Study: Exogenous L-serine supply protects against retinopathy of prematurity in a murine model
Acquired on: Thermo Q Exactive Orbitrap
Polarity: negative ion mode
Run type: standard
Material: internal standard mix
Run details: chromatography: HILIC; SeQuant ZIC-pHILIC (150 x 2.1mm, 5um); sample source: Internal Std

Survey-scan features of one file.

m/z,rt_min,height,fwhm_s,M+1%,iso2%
185.0647,0.82,1.5e4,28,-,-
828.4975,0.82,1.5e4,8,-,-
187.2400,0.82,1.2e4,37,-,-
279.7044,0.82,1.0e4,42,-,-
128.9660,0.84,2.5e4,98,-,-
280.0942,0.84,1.0e4,6,-,-
193.1080,0.88,1.1e4,23,-,-
233.9229,0.88,1.1e4,24,-,-
198.0407,0.91,1.5e4,17,-,-
156.0300,0.91,1.3e4,24,-,-
247.0937,0.91,1.3e4,22,-,-
258.1097,0.93,1.7e4,128,-,-
178.0971,0.93,1.7e4,86,-,-
235.9739,0.93,1.4e4,25,-,-
93.0194,0.93,1.4e4,21,-,-
132.0827,0.93,1.2e4,42,-,-
213.0961,0.93,1.2e4,13,-,-
273.1094,0.93,1.1e4,13,-,-
183.0298,0.93,1.1e4,40,-,-
217.8344,0.93,1.0e4,12,-,-
93.0445,0.95,3.3e4,84,-,-
238.0833,0.95,2.8e4,85,-,-
141.0192,0.95,2.4e4,32,-,-
188.0643,0.95,2.2e4,9,-,-
239.0674,0.95,2.1e4,132,-,-
174.0851,0.95,2.1e4,21,-,-
206.1033,0.95,1.4e4,23,-,-
153.0765,0.95,1.4e4,13,-,-
145.0386,0.95,1.1e4,16,-,-
216.0513,0.95,1.1e4,15,-,-
157.0585,0.95,1.0e4,21,-,-
192.0956,0.95,9.8e3,8,-,-
194.0670,0.97,9.6e3,12,-,-
83.0374,1.00,1.8e4,81,-,-
171.0297,1.00,8.7e3,15,-,-
157.3333,1.02,1.3e4,43,-,-
82.0478,1.04,1.2e4,22,-,-
122.0474,1.04,1.0e4,15,-,-
245.0780,1.06,1.0e4,20,-,-
93.0275,1.09,2.2e4,126,-,-
